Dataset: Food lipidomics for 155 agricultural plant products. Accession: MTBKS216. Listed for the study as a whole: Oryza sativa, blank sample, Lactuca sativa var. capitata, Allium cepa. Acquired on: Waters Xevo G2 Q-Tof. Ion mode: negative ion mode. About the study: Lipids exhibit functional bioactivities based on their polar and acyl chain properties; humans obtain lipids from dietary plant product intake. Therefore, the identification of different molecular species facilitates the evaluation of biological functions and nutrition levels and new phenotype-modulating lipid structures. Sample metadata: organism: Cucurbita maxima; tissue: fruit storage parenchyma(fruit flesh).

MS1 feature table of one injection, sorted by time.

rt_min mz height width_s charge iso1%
1.44 102.951 1.8e2 1 - -
1.45 221.841 4.3e2 3 - -
1.45 182.924 3.9e2 3 - -
1.45 158.843 2.0e2 2 - -
1.46 134.866 5.8e2 4 - -
1.46 293.180 4.7e2 3 - -
1.46 669.466 2.9e2 2 - -
1.46 691.423 2.9e2 3 - -
1.46 197.806 2.7e2 2 - -
1.46 142.883 2.5e2 1 - -
1.47 132.865 4.7e2 3 - -
1.47 182.920 3.9e2 2 - -
1.48 214.881 3.6e2 3 - -
1.48 143.865 2.7e2 3 - -
1.48 106.042 2.4e2 2 - -
1.49 325.189 5.5e2 2 - -
1.49 228.977 2.0e2 1 - -
1.50 144.881 2.9e2 5 - -
1.51 206.970 2.6e2 2 - -
1.51 341.046 3.6e2 1 - -
1.51 671.466 2.8e2 3 - -
1.52 178.974 5.9e2 1 - -
1.52 180.923 4.9e2 5 - -
1.52 122.896 2.0e2 2 - -
1.52 210.950 5.6e2 8 - -
1.52 182.917 3.2e2 2 - -
1.53 669.447 4.7e2 2 - -
1.53 322.708 4.2e2 2 - -
1.53 134.034 1.9e2 2 - -
1.54 206.977 2.4e2 3 - -
1.54 189.861 4.6e2 3 - -
1.54 168.889 2.2e2 2 - -
1.55 123.060 2.9e2 2 - -
1.55 164.836 2.8e2 4 - -
1.55 252.996 2.1e2 3 - -
1.56 168.886 3.0e2 5 - -
1.56 219.845 4.9e2 9 - -
1.56 197.811 3.4e2 2 - -
1.56 214.876 2.0e2 1 - -
1.57 669.455 4.3e2 5 - -
1.57 194.081 2.0e2 3 - -
1.57 182.924 3.4e2 3 - -
1.57 167.877 2.5e2 2 - -
1.58 178.980 2.8e2 4 - -
1.58 137.009 2.7e2 2 - -
1.58 203.943 2.1e2 4 - -
1.59 666.062 3.6e2 2 - -
1.59 219.842 3.0e2 2 - -
1.61 180.924 5.4e2 4 - -
1.61 278.738 4.6e2 3 - -
1.61 123.054 2.1e2 1 - -
1.61 219.845 6.1e2 2 - -
1.61 168.887 3.7e2 2 - -
1.61 693.446 2.6e2 3 - -
1.61 122.891 2.2e2 2 - -
1.61 134.867 4.8e2 5 - -
1.61 143.868 1.9e2 2 - -
1.62 164.839 3.2e2 3 - -
1.63 320.715 3.2e2 2 - -
1.63 132.868 4.0e2 9 - -
1.63 146.939 2.4e2 4 - -
1.63 143.863 3.7e2 3 - -
1.63 195.808 2.6e2 3 - -
1.63 670.447 1.9e2 2 - -
1.64 141.870 5.9e2 5 - -
1.64 136.865 1.9e2 2 - -
1.65 666.069 5.0e2 4 - -
1.65 337.200 2.8e2 2 - -
1.66 160.839 6.5e2 3 - -
1.66 144.880 3.7e2 4 - -
1.66 164.833 2.4e2 2 - -
1.66 106.040 2.1e2 8 - -
1.66 564.336 1.9e2 2 - -
1.67 141.867 4.2e2 3 - -
1.67 691.419 2.0e2 2 - -
1.67 144.883 3.4e2 2 - -
1.67 180.922 3.1e2 2 - -
1.68 164.836 4.3e2 4 - -
1.68 219.848 4.4e2 1 - -
1.69 322.719 5.0e2 3 - -
1.70 132.868 5.3e2 2 - -
1.71 136.866 4.0e2 3 - -
1.71 170.888 2.2e2 1 - -
1.71 137.010 2.2e2 2 - -
1.71 564.326 1.9e2 1 - -
1.71 322.714 4.7e2 1 - -
1.71 134.866 3.1e2 4 - -
1.71 120.056 2.3e2 2 - -
1.71 691.437 1.8e2 3 - -
1.72 670.450 2.6e2 1 - -
1.72 146.942 2.3e2 2 - -
1.73 168.889 5.3e2 1 - -
1.73 564.333 1.9e2 2 - -
1.74 197.812 4.0e2 2 - -
1.74 142.885 2.7e2 2 - -
1.74 164.843 2.7e2 1 - -
1.74 134.034 2.5e2 1 - -
1.74 123.054 2.4e2 1 - -
1.74 214.883 2.1e2 2 - -
1.74 669.445 6.2e2 3 - -
1.75 195.812 3.0e2 4 - -
1.75 320.722 6.0e2 2 - -
1.75 144.883 2.9e2 3 - -
1.75 132.868 3.6e2 2 - -
1.76 180.924 5.5e2 2 - -
1.76 322.716 5.3e2 4 - -
1.79 182.922 3.9e2 5 - -
1.79 146.939 2.4e2 6 - -
1.82 322.710 4.5e2 2 - -
1.82 143.866 4.3e2 3 - -
1.82 210.944 4.1e2 2 - -
1.82 320.710 3.5e2 4 - -
1.83 219.846 4.9e2 8 - -
1.83 195.811 4.5e2 2 - -
1.83 324.712 2.8e2 3 - -
1.83 206.977 2.6e2 3 - -
1.83 197.807 6.2e2 4 - -
1.84 672.475 2.1e2 3 - -
1.85 134.869 2.2e2 2 - -
1.85 255.819 2.6e2 4 - -
1.85 221.845 4.6e2 2 - -
1.86 102.948 2.5e2 4 - -
1.86 691.444 2.0e2 2 - -
1.86 189.857 6.0e2 2 - -
1.87 144.881 3.8e2 6 - -
1.87 541.343 3.0e2 2 - -
1.87 180.920 4.7e2 2 - -
1.87 182.835 2.8e2 1 - -
1.88 134.861 3.3e2 1 - -
1.88 168.889 2.7e2 5 - -
1.88 480.313 3.5e2 2 - -
1.88 693.443 3.4e2 2 - -
1.88 106.043 3.0e2 2 - -
1.88 341.044 1.9e2 1 - -
1.89 142.883 3.5e2 3 - -
1.89 137.013 3.5e2 2 - -
1.89 132.868 2.5e2 1 - -
1.89 318.713 2.3e2 6 - -
1.89 221.842 5.2e2 2 - -
1.89 210.901 3.4e2 1 - -
1.90 182.924 2.2e2 2 - -
1.91 691.434 3.0e2 1 - -
1.91 255.819 2.0e2 2 - -
1.92 322.713 4.0e2 4 - -
1.92 324.705 3.6e2 1 - -
1.92 136.861 2.6e2 1 - -
1.93 219.847 5.4e2 2 - -
1.93 453.280 6.3e2 3 - -
1.93 134.868 2.4e2 5 - -
1.93 134.863 4.8e2 1 - -
1.94 160.843 5.8e2 4 - -
1.94 221.846 2.4e2 1 - -
1.94 197.812 2.0e2 3 - -
1.95 141.867 6.1e2 2 - -
1.95 168.888 3.8e2 4 - -
1.95 324.715 3.5e2 2 - -
1.95 695.474 3.0e2 2 - -
1.95 341.051 2.0e2 2 - -
1.96 210.952 3.8e2 2 - -
1.96 691.439 3.2e2 1 - -
1.96 199.804 2.0e2 3 - -
1.96 303.937 2.6e2 2 - -
1.98 693.444 3.8e2 1 - -
1.98 452.275 3.0e2 2 - -
1.98 206.974 2.0e2 2 - -
1.98 219.841 5.0e2 2 - -
1.98 219.844 5.9e2 2 - -
1.98 134.862 2.1e2 2 - -
1.99 134.865 3.7e2 2 - -
1.99 182.920 3.3e2 4 - -
2.00 141.870 6.0e2 2 - -
2.00 132.869 2.9e2 5 - -
2.00 320.717 4.3e2 3 - -
2.00 221.845 3.5e2 2 - -
2.00 691.433 3.9e2 1 - -
2.00 144.883 2.8e2 2 - -
2.02 695.459 3.0e2 1 - -
2.02 195.810 2.2e2 1 - -
2.02 318.717 2.1e2 3 - -
2.03 214.882 2.5e2 2 - -
2.03 143.861 3.0e2 2 - -
2.04 320.708 3.3e2 1 - -
2.04 164.836 3.0e2 3 - -
2.05 197.808 5.5e2 6 - -
2.05 106.043 3.3e2 3 - -
2.05 322.714 4.8e2 2 - -
2.05 134.867 3.0e2 4 - -
2.06 180.921 5.7e2 4 - -
2.06 669.451 6.3e2 5 - -
2.06 182.923 2.7e2 9 - -
2.06 132.866 2.5e2 3 - -
2.07 186.861 2.5e2 3 - -
2.07 195.807 2.4e2 2 - -
2.07 102.948 2.1e2 4 - -
2.07 174.960 3.6e2 2 - -
2.07 257.818 2.4e2 3 - -
2.07 320.721 5.4e2 4 - -
2.07 695.466 3.1e2 1 - -
2.08 671.456 2.6e2 2 - -
2.08 168.890 3.0e2 3 - -
2.08 691.429 2.2e2 2 - -
2.09 322.719 4.7e2 4 - -
2.09 691.456 2.4e2 3 - -
2.09 143.867 3.9e2 2 - -
2.10 134.865 3.0e2 2 - -
2.10 164.838 2.3e2 1 - -
2.11 669.454 6.7e2 6 - -
2.11 221.844 4.1e2 4 - -
2.11 256.963 2.8e2 2 - -
2.11 195.811 3.6e2 1 - -
2.12 671.465 3.7e2 3 - -
2.12 219.850 3.7e2 1 - -
2.12 102.950 2.2e2 2 - -
2.12 663.350 2.5e2 2 - -
2.12 180.929 2.4e2 3 - -
2.12 263.892 2.3e2 2 - -
2.14 760.289 3.4e2 3 - -
2.14 164.842 2.8e2 3 - -
2.15 341.045 2.1e2 3 - -
2.16 756.307 3.5e2 6 - -
2.21 180.925 4.9e2 3 - -
2.21 142.882 3.9e2 3 - -
2.21 168.891 2.8e2 2 - -
2.21 320.718 3.0e2 4 - -
2.21 134.867 2.8e2 5 - -
2.21 663.345 2.2e2 4 - -
2.22 662.329 5.4e2 2 - -
2.22 141.869 6.2e2 6 - -
2.22 144.882 3.3e2 4 - -
2.22 106.044 2.4e2 5 - -
2.22 116.028 2.2e2 2 - -
2.23 189.859 4.7e2 5 - -
2.23 210.954 2.6e2 2 - -
2.23 693.448 3.1e2 8 - -
2.23 318.723 2.5e2 2 - -
2.23 127.051 2.4e2 2 - -
2.24 322.714 4.3e2 2 - -
2.24 252.997 2.2e2 2 - -
2.24 671.480 2.0e2 5 - -
2.24 261.892 3.0e2 1 - -
2.24 186.859 2.6e2 2 - -
2.24 182.919 2.4e2 5 - -
2.24 210.948 1.9e2 2 - -
2.25 164.836 3.3e2 4 - -
2.25 194.086 2.3e2 2 - -
2.25 168.891 2.3e2 3 - -
2.25 692.434 2.6e2 3 - -
2.26 132.062 2.2e2 2 - -
2.26 186.863 2.0e2 2 - -
2.26 148.050 5.5e2 2 - -
2.26 691.439 5.3e2 4 - -
2.26 221.845 4.4e2 5 - -
2.26 143.867 3.6e2 5 - -
2.27 694.454 2.6e2 1 - -
2.27 106.039 1.9e2 4 - -
2.27 182.923 3.3e2 5 - -
2.27 670.457 5.5e2 2 - -
2.27 123.057 2.2e2 3 - -
2.27 134.867 2.0e2 2 - -
2.28 221.841 2.8e2 2 - -
2.28 132.872 2.4e2 5 - -
2.28 180.930 2.8e2 2 - -
2.29 261.893 2.7e2 2 - -
2.29 102.950 2.1e2 2 - -
2.29 167.884 2.0e2 1 - -
2.30 195.814 2.9e2 5 - -
2.30 695.447 2.4e2 2 - -
2.30 324.716 1.9e2 5 - -
2.30 116.026 2.2e2 2 - -
2.31 137.009 3.1e2 2 - -
2.31 168.884 3.0e2 2 - -
2.31 189.856 4.3e2 4 - -
2.32 591.254 5.4e2 2 - -
2.32 670.452 4.0e2 1 - -
2.32 692.428 3.2e2 2 - -
2.32 320.714 4.5e2 2 - -
2.32 174.958 2.0e2 2 - -
2.33 322.716 5.6e2 5 - -
2.33 671.464 3.2e2 4 - -
2.33 221.843 3.1e2 3 - -
2.34 611.380 4.9e2 4 - -
2.34 106.041 3.1e2 1 - -
2.34 189.859 5.6e2 4 - -
2.34 134.868 2.4e2 3 - -
2.34 136.864 2.3e2 2 - -
2.35 697.478 2.8e2 3 - -
2.35 214.882 2.4e2 3 - -
2.36 219.844 5.2e2 3 - -
2.36 210.948 2.8e2 2 - -
2.37 197.810 5.5e2 12 - -
2.37 107.025 3.4e2 5 - -
2.38 168.887 2.7e2 2 - -
2.39 695.460 6.9e2 3 - -
2.39 164.841 2.1e2 2 - -
2.39 261.893 3.3e2 3 - -
2.39 143.867 2.4e2 5 - -
2.39 186.861 1.9e2 2 - -
2.40 144.884 4.3e2 2 - -
2.41 341.050 2.1e2 2 - -
2.41 134.871 2.8e2 2 - -
2.42 124.050 2.2e2 2 - -
2.42 320.716 4.0e2 2 - -
2.43 189.859 4.6e2 4 - -
2.43 322.716 4.5e2 1 - -
2.44 695.457 4.6e2 1 - -
2.44 195.814 4.4e2 5 - -
2.44 180.919 2.3e2 4 - -
2.44 255.827 2.3e2 2 - -
2.44 180.927 1.9e2 2 - -
2.44 168.890 1.9e2 2 - -
2.44 671.464 5.2e2 6 - -
2.45 199.807 3.0e2 7 - -
2.45 132.870 2.7e2 3 - -
2.45 221.842 6.3e2 3 - -
2.45 141.871 4.8e2 3 - -
2.46 164.835 3.7e2 2 - -
2.46 142.880 3.2e2 2 - -
2.46 134.864 2.0e2 4 - -
2.46 164.840 3.5e2 4 - -
2.47 182.921 2.3e2 2 - -
2.47 144.884 3.7e2 2 - -
2.47 693.452 3.3e2 2 - -
2.47 695.468 2.5e2 2 - -
2.48 168.886 3.3e2 4 - -
2.48 106.038 2.1e2 2 - -
2.49 186.860 3.1e2 2 - -
2.49 167.878 2.2e2 2 - -
2.49 693.443 4.9e2 4 - -
2.49 320.710 3.8e2 2 - -
2.50 670.468 3.2e2 1 - -
2.50 257.820 2.4e2 1 - -
2.50 174.958 2.2e2 5 - -
2.50 671.462 4.7e2 1 - -
2.50 210.950 2.5e2 2 - -
2.50 180.922 2.1e2 3 - -
2.51 610.370 2.7e2 4 - -
2.51 164.838 3.0e2 1 - -
2.52 322.719 4.4e2 2 - -
2.52 195.812 3.6e2 2 - -
2.52 182.838 2.2e2 7 - -
2.52 132.868 2.0e2 2 - -
2.52 143.864 3.2e2 2 - -
2.53 671.465 4.7e2 2 - -
2.53 142.882 2.1e2 3 - -
2.53 134.040 1.9e2 3 - -
2.54 670.450 4.0e2 2 - -
2.54 672.474 4.8e2 2 - -
2.54 324.716 3.0e2 3 - -
2.54 144.879 3.7e2 2 - -
2.54 134.867 2.2e2 2 - -
2.56 195.813 4.8e2 1 - -
2.56 320.717 4.4e2 4 - -
2.56 430.622 2.0e2 3 - -
2.57 143.867 3.1e2 4 - -
2.57 672.473 4.6e2 2 - -
2.57 132.870 3.9e2 1 - -
2.58 197.811 6.4e2 3 - -
2.58 174.956 1.8e2 2 - -
2.59 670.452 4.1e2 3 - -
2.59 257.820 2.6e2 4 - -
2.60 671.463 6.8e2 3 - -
2.60 199.807 3.1e2 4 - -
2.60 168.987 1.8e2 2 - -
2.60 106.042 3.2e2 3 - -
2.60 697.475 2.5e2 2 - -
2.61 141.867 3.3e2 2 - -
2.61 698.485 2.0e2 2 - -
2.61 187.863 6.6e2 3 - -
2.62 672.480 4.3e2 3 - -
2.62 221.844 4.1e2 4 - -
2.62 692.440 6.7e2 3 - -
2.62 180.925 2.3e2 2 - -
2.63 164.836 3.2e2 3 - -
2.63 134.868 2.1e2 3 - -
2.64 693.450 4.6e2 3 - -
2.64 143.864 2.6e2 4 - -
2.64 134.035 2.4e2 1 - -
2.64 121.038 2.1e2 3 - -
2.64 168.888 3.4e2 2 - -
2.65 324.708 2.5e2 2 - -
2.65 141.871 4.6e2 3 - -
2.66 322.715 3.8e2 2 - -
2.66 137.009 3.0e2 1 - -
2.66 692.425 2.4e2 2 - -
2.66 132.866 2.2e2 2 - -
2.67 670.458 4.8e2 5 - -
2.67 199.804 3.2e2 2 - -
2.67 144.887 3.1e2 4 - -
2.67 280.240 3.0e2 2 - -
2.67 134.865 2.7e2 2 - -
2.68 142.882 4.0e2 3 - -
2.68 180.925 3.6e2 2 - -
2.68 322.710 4.3e2 2 - -
2.69 195.814 6.5e2 3 - -
2.69 693.456 4.9e2 3 - -
2.69 257.822 2.9e2 4 - -
2.69 106.039 2.2e2 4 - -
2.70 195.811 6.8e2 5 - -
2.70 694.451 3.2e2 2 - -
2.71 769.427 2.4e2 3 - -
